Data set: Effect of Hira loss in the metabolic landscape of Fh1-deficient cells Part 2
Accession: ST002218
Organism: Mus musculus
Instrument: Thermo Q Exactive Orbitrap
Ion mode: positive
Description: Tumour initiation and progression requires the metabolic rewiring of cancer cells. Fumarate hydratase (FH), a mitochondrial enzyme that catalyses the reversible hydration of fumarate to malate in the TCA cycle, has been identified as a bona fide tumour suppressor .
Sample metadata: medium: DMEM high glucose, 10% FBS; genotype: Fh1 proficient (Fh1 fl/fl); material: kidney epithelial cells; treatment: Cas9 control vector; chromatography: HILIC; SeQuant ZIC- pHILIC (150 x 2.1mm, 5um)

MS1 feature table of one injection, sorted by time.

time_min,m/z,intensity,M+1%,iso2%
7.79,86.096,7.0e5,-,-
7.79,130.050,6.6e5,-,-
7.79,120.081,6.3e5,-,-
7.79,168.069,5.8e5,-,-
7.79,150.058,5.2e5,-,-
7.79,126.136,4.4e5,-,-
7.79,157.097,4.0e5,-,-
7.79,148.097,3.7e5,-,-
7.79,99.055,3.7e5,-,-
7.79,188.070,3.1e5,-,-
7.79,130.086,3.1e5,-,-
7.79,220.118,2.5e5,-,-
7.79,72.081,2.5e5,-,-
7.79,239.148,2.2e5,-,-
7.79,199.108,2.0e5,-,-
7.79,120.065,2.0e5,-,-
7.79,101.071,1.8e5,-,-
7.79,170.081,1.4e5,-,-
7.79,129.066,1.4e5,-,-
7.79,137.082,1.3e5,-,-
7.79,261.144,1.2e5,-,-
7.79,187.108,1.2e5,-,-
7.81,182.059,2.1e5,-,-
7.81,277.089,1.5e5,-,-
7.81,108.081,1.4e5,-,-
7.81,477.310,1.2e5,-,-
7.83,272.134,1.4e5,-,-
7.85,212.075,1.6e5,-,-
7.89,134.081,1.7e5,-,-
7.93,144.102,5.7e5,-,-
7.98,158.154,2.5e5,-,-
7.98,337.051,1.6e5,-,-
8.00,79.229,3.6e5,-,-
8.04,420.550,1.8e5,-,-
8.08,604.064,2.2e5,-,-
8.10,129.055,6.9e5,-,-
8.10,79.228,4.8e5,-,-
8.10,79.228,2.6e5,-,-
8.10,181.037,2.4e5,-,-
8.10,344.042,2.1e5,-,-
